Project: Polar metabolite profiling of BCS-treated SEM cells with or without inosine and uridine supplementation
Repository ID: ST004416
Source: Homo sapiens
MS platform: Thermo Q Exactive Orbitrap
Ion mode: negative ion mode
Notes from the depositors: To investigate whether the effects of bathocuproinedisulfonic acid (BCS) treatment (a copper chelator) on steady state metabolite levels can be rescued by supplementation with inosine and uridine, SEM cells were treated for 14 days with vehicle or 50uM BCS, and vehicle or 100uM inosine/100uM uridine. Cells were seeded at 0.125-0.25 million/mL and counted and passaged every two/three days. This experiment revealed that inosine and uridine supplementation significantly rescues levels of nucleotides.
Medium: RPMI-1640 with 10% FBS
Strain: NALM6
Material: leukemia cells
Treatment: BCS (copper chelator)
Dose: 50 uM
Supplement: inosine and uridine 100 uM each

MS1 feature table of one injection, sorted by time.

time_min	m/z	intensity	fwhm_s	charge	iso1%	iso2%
6.55	424.053	4.4e5	12	-	-	-
6.55	419.065	4.2e5	14	-	-	-
6.55	584.976	3.4e5	17	-	-	-
6.55	478.088	2.2e5	16	-	-	-
6.55	143.109	1.8e5	25	-	-	-
6.55	320.062	1.7e5	10	-	-	-
6.55	459.059	1.7e5	6	-	-	-
6.55	809.125	1.1e5	8	-	-	-
6.57	505.064	1.7e6	18	1	24	-
6.57	131.036	1.2e6	14	-	-	-
6.57	520.075	2.9e5	16	-	-	-
6.57	820.574	2.8e5	51	1	59	-
6.57	200.998	2.6e5	40	-	-	-
6.57	440.086	2.0e5	15	-	-	-
6.57	451.090	1.6e5	17	-	-	-
6.57	335.062	1.5e5	10	-	-	-
6.57	205.160	1.4e5	28	-	-	-
6.58	305.051	7.3e5	40	-	-	-
6.58	625.951	7.1e5	21	1	30	22
6.58	390.049	6.4e5	15	-	-	-
6.58	347.026	3.2e5	33	-	-	-
6.58	221.031	1.9e5	22	-	-	-
6.58	203.057	1.6e5	9	-	-	-
6.58	118.016	1.6e5	12	-	-	-
6.60	113.026	5.3e5	30	-	-	-
6.60	257.031	5.1e5	13	-	-	-
6.60	349.058	4.4e5	23	-	-	-
6.60	183.031	3.9e5	35	-	-	-
6.60	242.177	3.5e5	83	-	-	-
6.60	223.046	2.6e5	21	-	-	-
6.60	503.084	1.9e5	12	-	-	-
6.60	108.004	1.8e5	13	-	-	-
6.60	322.998	1.8e5	7	-	-	-
6.60	173.094	1.7e5	14	-	-	-
6.60	447.059	1.7e5	23	-	-	-
6.60	151.997	1.6e5	25	-	-	-
6.60	207.030	1.6e5	29	-	-	-
6.60	234.062	1.5e5	10	-	-	-
6.60	204.052	1.5e5	9	-	-	-
6.62	403.555	4.6e5	14	-	-	-
